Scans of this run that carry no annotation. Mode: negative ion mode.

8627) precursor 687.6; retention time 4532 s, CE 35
641.5[1.000]
642.5[0.219]

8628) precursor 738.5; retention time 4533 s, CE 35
279.2[1.000]
280.3[0.165]
476.2[0.149]

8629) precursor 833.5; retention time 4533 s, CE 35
241.0[0.227]
255.3[0.353]
256.3[0.041]
279.3[0.207]
280.4[0.094]
297.0[0.129]
391.1[0.653]
392.2[0.121]
409.3[0.042]
415.1[0.098]
553.3[1.000]
554.3[0.183]
561.2[0.056]
571.2[0.261]
572.3[0.065]
577.3[0.272]
578.4[0.043]
579.9[0.037]
581.4[0.044]
590.0[0.044]
593.4[0.039]
594.4[0.040]
599.5[0.098]
769.3[0.062]
787.3[0.053]
815.8[0.069]
816.6[0.039]
819.4[0.105]

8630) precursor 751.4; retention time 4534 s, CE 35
467.0[0.148]
509.0[0.046]
551.0[0.070]
560.9[0.070]
579.0[0.349]
580.0[0.068]
620.9[0.897]
622.0[0.186]
663.0[1.000]
664.1[0.254]
703.4[0.082]
704.8[0.233]
705.5[0.301]
706.5[0.048]
707.4[0.041]
733.1[0.054]

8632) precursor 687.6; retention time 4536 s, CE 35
641.5[1.000]
642.5[0.192]

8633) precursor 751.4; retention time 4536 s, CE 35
466.9[0.085]
509.0[0.060]
550.9[0.076]
561.0[0.033]
578.9[0.277]
580.0[0.088]
620.9[0.824]
621.9[0.215]
663.0[1.000]
664.0[0.243]
703.5[0.051]
704.9[0.309]
706.1[0.119]
708.3[0.032]

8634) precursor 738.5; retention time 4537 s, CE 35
279.2[1.000]
280.3[0.161]
476.2[0.131]

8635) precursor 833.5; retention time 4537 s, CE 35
241.0[0.091]
255.3[0.496]
256.3[0.035]
258.9[0.039]
279.2[0.214]
297.1[0.160]
391.2[0.625]
392.1[0.100]
415.1[0.062]
497.2[0.035]
553.2[1.000]
554.3[0.112]
561.4[0.042]
571.1[0.305]
577.2[0.197]
578.2[0.062]
580.0[0.035]
581.2[0.050]
593.4[0.064]
594.3[0.045]
599.2[0.152]
600.3[0.041]
764.5[0.038]
779.4[0.038]
787.7[0.039]
815.6[0.065]
816.5[0.065]
819.5[0.074]

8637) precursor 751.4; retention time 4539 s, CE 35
466.9[0.033]
509.0[0.084]
550.9[0.078]
578.9[0.278]
579.8[0.055]
621.0[1.000]
621.9[0.262]
662.9[0.887]
664.0[0.318]
703.4[0.069]
704.7[0.217]
705.5[0.172]
706.2[0.103]

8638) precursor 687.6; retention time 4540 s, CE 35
641.5[1.000]
642.5[0.212]

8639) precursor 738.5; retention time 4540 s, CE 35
279.2[1.000]
280.2[0.135]
476.2[0.170]

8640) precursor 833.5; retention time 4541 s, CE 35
241.1[0.163]
255.2[0.575]
256.1[0.068]
279.2[0.176]
280.5[0.038]
297.1[0.136]
391.2[0.533]
392.1[0.072]
415.2[0.043]
553.2[1.000]
554.3[0.339]
571.2[0.237]
572.2[0.038]
577.2[0.375]
578.4[0.092]
579.4[0.037]
592.0[0.040]
599.3[0.049]
600.3[0.055]
686.7[0.030]
766.4[0.031]
772.3[0.046]
777.7[0.057]
786.7[0.074]
814.5[0.035]
815.3[0.050]
817.7[0.079]

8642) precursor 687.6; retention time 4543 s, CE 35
641.5[1.000]
642.6[0.221]

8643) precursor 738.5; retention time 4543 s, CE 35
279.2[1.000]
280.1[0.142]
476.1[0.117]

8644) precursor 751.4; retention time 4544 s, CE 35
425.1[0.035]
466.8[0.067]
509.0[0.091]
551.1[0.083]
579.0[0.225]
580.0[0.082]
620.9[1.000]
621.8[0.242]
642.8[0.042]
662.9[0.896]
664.1[0.348]
703.4[0.161]
705.1[0.540]
706.2[0.208]
707.4[0.157]
733.3[0.042]
734.6[0.052]

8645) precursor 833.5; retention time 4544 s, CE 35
241.0[0.193]
255.3[0.291]
256.2[0.082]
279.4[0.195]
280.4[0.051]
296.9[0.069]
391.2[0.745]
392.4[0.075]
409.4[0.039]
415.0[0.094]
461.0[0.047]
553.3[1.000]
554.3[0.248]
571.2[0.211]
572.3[0.063]
577.3[0.318]
578.2[0.086]
581.2[0.046]
593.6[0.040]
595.2[0.047]
599.4[0.106]
745.3[0.034]
785.4[0.034]
786.3[0.034]
787.3[0.097]
815.7[0.050]
816.7[0.095]
819.6[0.032]

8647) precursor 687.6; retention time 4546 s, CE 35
641.5[1.000]
642.5[0.204]

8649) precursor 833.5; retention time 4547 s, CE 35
241.1[0.207]
255.2[0.391]
256.3[0.108]
279.1[0.283]
280.4[0.051]
297.0[0.171]
391.1[0.713]
392.2[0.086]
415.1[0.108]
553.2[1.000]
554.4[0.101]
561.4[0.035]
571.3[0.215]
572.1[0.038]
576.6[0.082]
577.4[0.279]
578.4[0.076]
591.8[0.031]
593.3[0.052]
594.2[0.041]
599.4[0.067]
600.3[0.047]
786.2[0.062]
787.4[0.064]
819.3[0.080]

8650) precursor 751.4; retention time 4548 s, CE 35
255.3[0.050]
364.1[0.060]
418.2[0.047]
453.1[0.222]
493.4[0.103]
494.2[0.073]
495.3[0.076]
552.0[0.115]
579.0[0.528]
598.8[0.092]
601.3[0.092]
620.8[0.680]
622.1[0.161]
643.5[0.065]
663.1[0.800]
663.9[0.539]
681.4[0.076]
690.3[0.236]
692.3[0.076]
703.4[0.725]
704.8[1.000]
705.5[0.568]
706.3[0.660]
707.3[0.631]
708.2[0.106]
716.0[0.061]
730.4[0.047]
731.3[0.047]

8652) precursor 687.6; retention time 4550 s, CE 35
641.5[1.000]
642.5[0.206]

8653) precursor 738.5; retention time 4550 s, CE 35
279.2[1.000]
280.2[0.163]
476.3[0.178]

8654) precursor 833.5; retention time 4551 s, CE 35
241.0[0.111]
255.2[0.391]
256.2[0.056]
279.3[0.236]
297.1[0.206]
391.1[0.581]
392.1[0.086]
415.2[0.140]
416.0[0.040]
553.2[1.000]
554.3[0.260]
571.3[0.429]
572.2[0.076]
577.3[0.312]
578.3[0.194]
581.3[0.035]
590.0[0.063]
599.4[0.078]
600.5[0.094]
668.1[0.048]
691.1[0.033]
769.5[0.073]
786.7[0.119]
788.4[0.039]
789.7[0.030]
815.6[0.078]
819.6[0.055]

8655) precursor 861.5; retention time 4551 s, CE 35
255.0[0.397]
302.3[0.529]
336.3[0.215]
392.5[0.340]
418.4[0.379]
475.2[0.540]
529.6[0.283]
571.6[0.420]
605.2[0.225]
606.7[0.568]
635.2[0.418]
709.4[0.939]
717.3[0.850]
725.4[0.727]
728.6[0.321]
745.6[0.283]
750.1[0.444]
766.1[0.244]
774.0[0.646]
777.3[0.247]
792.4[0.634]
799.2[0.602]
801.6[0.422]
804.3[0.326]
814.2[1.000]
815.2[0.941]
832.3[0.401]
846.4[0.291]

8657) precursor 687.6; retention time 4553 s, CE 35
641.5[1.000]
642.5[0.190]

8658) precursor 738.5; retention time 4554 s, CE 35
279.2[1.000]
280.2[0.156]
476.1[0.190]

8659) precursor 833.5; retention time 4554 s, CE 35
241.0[0.174]
255.3[0.329]
256.6[0.034]
279.3[0.178]
280.2[0.085]
297.1[0.083]
340.9[0.031]
391.1[0.487]
392.2[0.046]
415.0[0.128]
535.0[0.051]
551.0[0.031]
553.2[1.000]
554.3[0.271]
571.3[0.219]
572.4[0.039]
577.2[0.289]
578.2[0.073]
581.3[0.037]
599.3[0.071]
771.4[0.033]
772.3[0.048]
787.4[0.098]
788.7[0.036]
815.6[0.039]
816.7[0.083]
817.8[0.056]
819.5[0.071]

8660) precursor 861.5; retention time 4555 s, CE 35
297.0[0.323]
315.1[0.544]
391.2[0.571]
452.1[0.351]
459.5[0.543]
578.1[0.655]
602.8[0.249]
605.5[0.512]
607.0[0.652]
633.5[0.267]
671.9[0.433]
683.7[0.351]
698.5[0.679]
724.1[0.571]
766.4[0.559]
776.9[0.358]
778.1[0.486]
791.4[1.000]
792.5[0.650]
793.9[0.867]
799.4[0.616]
804.7[0.709]
814.8[0.727]
815.6[0.404]
833.6[0.515]
834.8[0.637]
843.5[0.802]
844.7[0.875]

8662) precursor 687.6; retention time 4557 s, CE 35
641.5[1.000]
642.5[0.215]

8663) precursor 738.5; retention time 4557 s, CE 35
279.2[1.000]
280.2[0.158]
476.2[0.130]
477.2[0.044]

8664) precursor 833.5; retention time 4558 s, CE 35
241.0[0.302]
255.2[0.837]
256.2[0.061]
279.2[0.266]
296.9[0.182]
391.1[0.902]
392.2[0.188]
409.2[0.060]
415.2[0.110]
551.3[0.043]
553.2[1.000]
554.1[0.317]
561.3[0.101]
571.2[0.321]
577.2[0.586]
578.3[0.203]
591.9[0.058]
594.2[0.076]
599.4[0.146]
772.3[0.129]
775.8[0.075]
777.6[0.049]
787.1[0.073]
815.1[0.087]
815.8[0.040]
816.5[0.095]
817.6[0.075]
819.4[0.161]

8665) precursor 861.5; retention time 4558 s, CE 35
298.0[0.212]
323.0[0.238]
391.3[0.117]
533.3[0.476]
554.1[0.212]
579.6[0.290]
593.5[0.123]
606.1[0.275]
608.1[0.219]
753.6[0.136]
766.0[0.443]
767.4[0.092]
770.2[0.433]
778.4[0.192]
791.2[0.273]
792.7[0.275]
793.7[0.150]
805.4[0.481]
814.2[0.324]
815.6[1.000]
816.2[0.184]
845.2[0.187]

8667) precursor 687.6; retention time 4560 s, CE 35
641.5[1.000]
642.6[0.219]

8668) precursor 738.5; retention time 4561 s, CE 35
279.2[1.000]
280.2[0.163]
476.2[0.129]

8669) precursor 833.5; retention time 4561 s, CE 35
241.1[0.134]
255.2[0.452]
256.3[0.073]
279.1[0.146]
296.9[0.217]
391.1[0.583]
392.3[0.061]
410.2[0.042]
415.2[0.101]
415.9[0.034]
553.2[1.000]
554.2[0.239]
561.3[0.033]
571.3[0.202]
572.4[0.038]
577.2[0.391]
581.3[0.061]
595.3[0.035]
599.4[0.110]
600.4[0.097]
766.1[0.052]
777.5[0.039]
786.6[0.157]
787.3[0.213]
815.6[0.115]
817.3[0.032]
818.8[0.043]
819.5[0.050]

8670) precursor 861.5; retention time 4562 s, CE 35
360.9[0.193]
425.1[0.319]
435.1[0.121]
563.2[0.210]
581.0[0.153]
615.0[0.225]
618.6[0.112]
620.1[0.120]
631.5[0.104]
724.9[0.260]
725.8[0.323]
726.5[0.105]
738.3[0.442]
750.5[0.248]
766.4[0.218]
780.1[0.202]
788.6[0.137]
791.4[0.381]
792.5[0.672]
793.5[0.276]
798.5[0.125]
814.3[1.000]
815.2[0.952]
816.6[0.407]
843.6[0.555]
844.3[0.202]
845.5[0.240]
846.5[0.174]

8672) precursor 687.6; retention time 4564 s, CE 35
641.5[1.000]
642.5[0.231]

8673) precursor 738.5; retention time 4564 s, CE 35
279.2[1.000]
280.2[0.158]
476.1[0.147]

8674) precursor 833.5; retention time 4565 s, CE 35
241.0[0.137]
255.1[0.302]
279.1[0.186]
296.9[0.103]
314.8[0.066]
391.1[0.340]
392.2[0.132]
415.2[0.138]
416.0[0.048]
553.2[1.000]
554.3[0.125]
571.2[0.192]
572.2[0.049]
577.3[0.300]
578.1[0.052]
579.3[0.048]
593.5[0.041]
594.3[0.035]
599.4[0.067]
600.6[0.063]
686.1[0.039]
764.8[0.036]
772.5[0.048]
787.2[0.110]
788.4[0.040]
815.6[0.094]
816.5[0.048]
819.3[0.081]

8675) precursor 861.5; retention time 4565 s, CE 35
419.3[0.095]
491.4[0.059]
551.7[0.109]
574.3[0.148]
596.5[0.116]
617.1[0.449]
621.3[0.148]
629.3[0.117]
640.0[0.138]
657.3[0.267]
723.4[0.265]
725.4[0.288]
763.5[0.079]
767.1[0.155]
772.1[0.130]
787.7[0.123]
792.7[0.433]
794.2[0.491]
802.6[0.241]
814.7[1.000]
815.6[0.130]
817.7[0.123]
826.7[0.094]
843.2[0.079]

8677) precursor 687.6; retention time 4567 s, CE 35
641.5[1.000]
642.6[0.222]

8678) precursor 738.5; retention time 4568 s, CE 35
279.2[1.000]
280.3[0.138]
476.1[0.174]
477.1[0.032]

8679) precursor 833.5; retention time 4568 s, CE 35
241.1[0.053]
255.2[0.471]
256.2[0.089]
279.2[0.253]
297.0[0.155]
315.1[0.038]
391.1[0.593]
392.2[0.117]
409.2[0.066]
553.3[1.000]
554.4[0.279]
571.4[0.242]
577.2[0.300]
578.5[0.134]
581.2[0.053]
594.9[0.062]
599.4[0.034]
691.4[0.031]
763.1[0.030]
769.2[0.078]
772.4[0.099]
773.2[0.069]
786.4[0.107]
787.4[0.115]
815.1[0.044]
819.5[0.122]

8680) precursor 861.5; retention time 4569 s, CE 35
434.2[0.132]
473.9[0.157]
605.3[0.887]
631.4[0.304]
713.4[0.207]
764.5[0.181]
769.4[0.124]
775.3[0.184]
791.3[0.271]
793.3[0.312]
794.0[0.431]
799.2[0.432]
805.2[0.132]
814.1[0.635]
814.7[1.000]
815.6[0.604]
816.5[0.224]
840.8[0.206]
843.7[0.315]

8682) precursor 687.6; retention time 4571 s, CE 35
641.5[1.000]
642.5[0.184]

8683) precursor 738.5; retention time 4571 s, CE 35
279.2[1.000]
280.3[0.163]
476.2[0.147]

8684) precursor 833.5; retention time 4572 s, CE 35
241.1[0.083]
255.2[0.409]
256.2[0.053]
279.3[0.160]
280.2[0.078]
296.9[0.149]
297.9[0.041]
391.2[0.613]
392.2[0.064]
415.2[0.123]
552.6[0.082]
553.3[1.000]
554.2[0.175]
561.3[0.049]
571.2[0.177]
572.3[0.052]
577.2[0.300]
578.3[0.203]
599.3[0.082]
703.6[0.041]
730.3[0.043]
765.9[0.051]
772.5[0.087]
776.4[0.062]
777.6[0.043]
787.1[0.069]
815.5[0.113]
819.4[0.165]

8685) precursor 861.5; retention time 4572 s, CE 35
323.5[0.231]
344.2[0.270]
417.5[0.130]
553.6[0.202]
554.2[0.227]
555.5[0.317]
580.7[0.298]
596.3[0.299]
650.3[0.227]
671.1[0.190]
700.3[0.414]
761.4[0.200]
765.2[0.146]
766.3[0.773]
777.5[0.243]
778.4[0.606]
791.1[0.833]
793.4[0.538]
794.2[1.000]
799.2[0.173]
800.6[0.219]
801.4[0.546]
814.3[0.751]
814.9[0.340]
823.3[0.169]
831.6[0.128]
843.5[0.416]
861.6[0.229]

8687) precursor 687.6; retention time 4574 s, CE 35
641.5[1.000]
642.6[0.227]

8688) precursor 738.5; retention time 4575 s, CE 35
279.2[1.000]
280.3[0.173]
476.1[0.193]

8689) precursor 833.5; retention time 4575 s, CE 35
241.1[0.122]
255.3[0.351]
279.3[0.134]
296.9[0.139]
391.2[0.596]
553.3[1.000]
554.2[0.136]
571.3[0.184]
577.3[0.227]
578.3[0.051]
599.4[0.059]
693.2[0.031]
730.9[0.044]
765.5[0.059]
766.5[0.045]
772.5[0.030]
775.7[0.037]
786.8[0.072]
788.0[0.044]
815.6[0.138]
816.6[0.085]
819.5[0.077]

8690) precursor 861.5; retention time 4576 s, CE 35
343.2[0.197]
401.0[0.240]
489.8[0.099]
508.2[0.169]
551.3[0.101]
554.3[0.110]
575.5[0.142]
605.4[0.126]
620.8[0.100]
624.9[0.151]
739.4[0.175]
766.6[0.305]
768.2[0.411]
775.9[0.171]
791.6[0.370]
792.2[0.124]
814.1[1.000]
815.4[0.894]
843.1[0.169]
844.4[0.154]
847.8[0.109]
